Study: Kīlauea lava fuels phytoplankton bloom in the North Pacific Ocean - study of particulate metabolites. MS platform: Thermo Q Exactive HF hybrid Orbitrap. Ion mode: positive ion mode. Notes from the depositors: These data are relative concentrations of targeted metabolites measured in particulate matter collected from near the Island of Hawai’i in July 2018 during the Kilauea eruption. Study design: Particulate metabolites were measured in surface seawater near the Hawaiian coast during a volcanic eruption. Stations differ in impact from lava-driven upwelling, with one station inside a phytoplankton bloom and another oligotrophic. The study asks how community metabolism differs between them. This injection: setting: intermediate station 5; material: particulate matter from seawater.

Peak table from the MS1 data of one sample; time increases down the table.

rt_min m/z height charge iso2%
0.75 192.8812 4.4e5 - -
0.75 270.9643 4.0e5 - -
0.75 424.6800 3.8e5 - -
0.75 454.7136 3.4e5 - -
0.75 231.8746 3.4e5 - -
0.75 321.8457 3.1e5 - -
0.75 444.7451 3.0e5 - -
0.75 153.0393 2.9e5 - -
0.75 250.8397 2.9e5 - -
0.75 582.5783 2.8e5 - -
0.75 472.6523 2.7e5 - -
0.75 255.9872 2.7e5 - -
0.75 646.5281 2.6e5 - -
0.75 248.9524 2.6e5 - -
0.75 238.8530 2.3e5 - -
0.75 442.7480 2.2e5 - -
0.75 340.7751 2.1e5 - -
0.75 313.8141 2.0e5 - -
0.75 302.9166 2.0e5 - -
0.75 330.7464 1.9e5 - -
0.75 185.1148 1.8e5 - -
0.75 148.0273 1.7e5 - -
0.75 504.6211 1.7e5 - -
0.75 296.8116 1.7e5 - -
0.75 170.0466 1.6e5 - -
0.76 215.0161 6.3e5 - -
0.76 256.9839 5.7e5 - -
0.76 336.8593 5.5e5 - -
0.76 406.7050 5.3e5 - -
0.76 366.7217 4.3e5 - -
0.76 342.7903 3.0e5 - -
0.76 328.7491 2.5e5 - -
0.76 262.0495 2.4e5 - -
0.76 572.6281 2.1e5 - -
0.76 289.1393 5.8e5 - -
0.76 348.0703 5.5e5 - -
0.76 291.1049 4.6e5 - -
0.76 231.9707 3.6e5 - -
0.76 173.9160 3.3e5 - -
0.76 262.9326 2.9e5 - -
0.76 512.9369 2.5e5 - -
0.76 183.0363 2.4e5 - -
0.76 295.7827 1.8e5 - -
0.76 163.0115 1.7e5 - -
0.76 296.8820 1.6e5 - -
0.77 118.1228 8.1e5 - -
0.77 290.0610 6.8e5 - -
0.77 229.0426 5.4e5 - -
0.77 166.0644 5.1e5 - -
0.77 454.9781 5.0e5 - -
0.77 160.0178 4.3e5 - -
0.77 183.0338 3.9e5 - -
0.77 260.9355 3.7e5 - -
0.77 370.0524 3.7e5 - -
0.77 119.9877 3.6e5 - -
0.77 273.0944 2.7e5 - -
0.77 127.0735 2.3e5 - -
0.77 392.0343 2.2e5 - -
0.77 210.8557 1.7e5 - -
0.77 247.9557 1.6e5 - -
0.77 118.0352 7.9e5 - -
0.77 160.0368 3.8e5 - -
0.77 191.0539 3.2e5 - -
0.77 167.0735 3.2e5 - -
0.77 182.0672 3.0e5 - -
0.77 207.0685 2.3e5 - -
0.77 237.9195 1.4e5 - -
0.78 145.1083 2.9e5 - -
0.78 148.0426 2.4e5 - -
0.78 258.8354 1.5e5 - -
0.78 102.0917 6.2e5 - -
0.78 213.0359 2.6e5 - -
0.78 384.7891 2.5e5 - -
0.78 386.7863 2.5e5 - -
0.78 129.0911 1.9e5 - -
0.78 446.7421 1.7e5 - -
0.78 142.0096 1.7e5 - -
0.78 428.6739 1.6e5 - -
0.78 198.0105 1.4e5 - -
0.78 404.6822 1.3e5 - -
0.79 265.1313 8.8e5 - -
0.79 186.1124 6.9e5 - -
0.79 391.0323 3.5e5 - -
0.79 326.8305 3.0e5 - -
0.79 156.1019 2.0e5 - -
0.79 413.0142 1.9e5 - -
0.79 504.7007 1.3e5 - -
0.79 214.8359 1.2e5 - -
0.79 369.0505 3.6e5 - -
0.79 267.1283 3.2e5 - -
0.79 108.0447 1.8e5 - -
0.80 180.8943 4.3e5 - -
0.80 270.8691 3.2e5 - -
0.80 328.8276 2.2e5 - -
0.80 127.0755 2.0e5 - -
0.80 96.0448 1.9e5 - -
0.80 99.0809 1.4e5 - -
0.80 210.9134 1.1e5 - -
0.80 113.0964 1.1e5 - -
0.80 195.0764 1.0e5 - -
0.80 268.8719 6.4e5 - -
0.80 129.0523 5.0e5 - -
0.80 130.0500 4.8e5 - -
0.80 351.1162 4.2e5 - -
0.80 166.9162 3.8e5 - -
0.80 120.0226 1.3e5 - -
0.80 292.8633 1.2e5 - -
0.80 323.0910 1.1e5 - -
0.80 185.9419 1.1e5 - -
0.81 171.0991 1.2e5 - -
0.81 402.7642 1.1e5 - -
0.81 253.9377 1.0e5 - -
0.81 130.0976 7.1e5 - -
0.81 168.1018 2.2e5 - -
0.81 373.0983 1.9e5 - -
0.81 297.9328 1.3e5 - -
0.81 167.0678 8.4e4 - -
0.82 192.1594 3.9e5 - -
0.82 236.9980 1.3e5 - -
0.82 178.1226 9.2e4 - -
0.82 179.1042 9.1e4 - -
0.82 189.0757 2.5e5 - -
0.82 284.8496 2.4e5 - -
0.82 316.9775 1.9e5 - -
0.82 144.9343 1.4e5 - -
0.82 259.1288 1.1e5 - -
0.82 158.9810 1.1e5 - -
0.82 98.0969 8.8e4 - -
0.83 228.9239 7.4e5 - -
0.83 364.8104 1.9e5 - -
0.83 177.1314 1.3e5 - -
0.83 422.7690 1.2e5 - -
0.83 257.1971 1.1e5 - -
0.83 109.0651 9.0e4 - -
0.83 136.0216 8.1e4 - -
0.83 244.9015 1.6e5 - -
0.83 257.8886 1.1e5 - -
0.83 230.9218 1.0e5 - -
0.84 251.9399 8.3e5 1 -
0.84 180.0729 6.2e5 2 -
0.84 229.9580 4.6e5 - -
0.84 122.5473 3.5e5 - -
0.84 245.9355 2.6e5 - -
0.84 267.9175 2.4e5 - -
0.84 352.8446 2.2e5 - -
0.84 272.9614 1.3e5 - -
0.84 213.1365 1.2e5 - -
0.84 183.9651 1.2e5 - -
0.84 155.1066 1.1e5 - -
0.84 175.1189 9.3e4 - -
0.84 111.5411 9.1e4 - -
0.84 114.4976 7.8e4 - -
0.84 220.9344 7.7e4 - -
0.85 168.0960 3.9e5 - -
0.85 99.0557 3.5e5 - -
0.85 306.8517 3.4e5 - -
0.85 207.0685 2.9e5 - -
0.85 226.8908 2.0e5 - -
0.85 106.0655 8.8e4 - -
0.85 274.8207 8.6e4 - -
0.85 125.0962 2.4e5 - -
0.85 97.0652 1.8e5 - -
0.85 123.0806 8.3e4 - -
0.86 122.0602 3.1e5 - -
0.86 245.1496 1.8e5 - -
0.86 223.0634 1.8e5 - -
0.86 150.0774 1.7e5 - -
0.86 313.9104 1.7e5 - -
0.86 185.1536 8.3e4 - -
0.86 146.0924 4.6e5 - -
0.86 290.0610 3.2e5 - -
0.86 196.0968 1.3e5 - -
0.86 314.0720 1.0e5 - -
0.87 205.0893 4.5e5 - -
0.87 284.8698 3.4e5 - -
0.87 218.1386 1.9e5 - -
0.87 177.0579 1.8e5 - -
0.87 141.0910 1.8e5 - -
0.87 228.0977 1.2e5 - -
0.87 212.0740 6.5e5 1 -
0.87 125.0790 6.1e5 - -
0.87 97.0844 2.9e5 - -
0.87 152.0674 1.6e5 - -
0.87 111.0808 1.6e5 - -
0.87 139.1117 1.6e5 - -
0.87 162.0073 1.5e5 - -
0.87 222.9196 1.2e5 - -
0.87 181.0716 1.0e5 - -
0.87 157.0858 9.5e4 - -
0.87 309.9390 9.4e4 - -
0.87 303.9018 7.7e4 - -
0.87 293.9615 7.0e4 - -
0.88 228.1342 7.6e5 - -
0.88 101.0036 3.1e5 - -
0.88 262.8878 3.0e5 - -
0.88 99.0445 3.0e5 - -
0.88 113.0600 2.9e5 - -
0.88 194.0890 2.3e5 - -
0.88 120.9810 1.7e5 - -
0.88 215.0892 1.5e5 - -
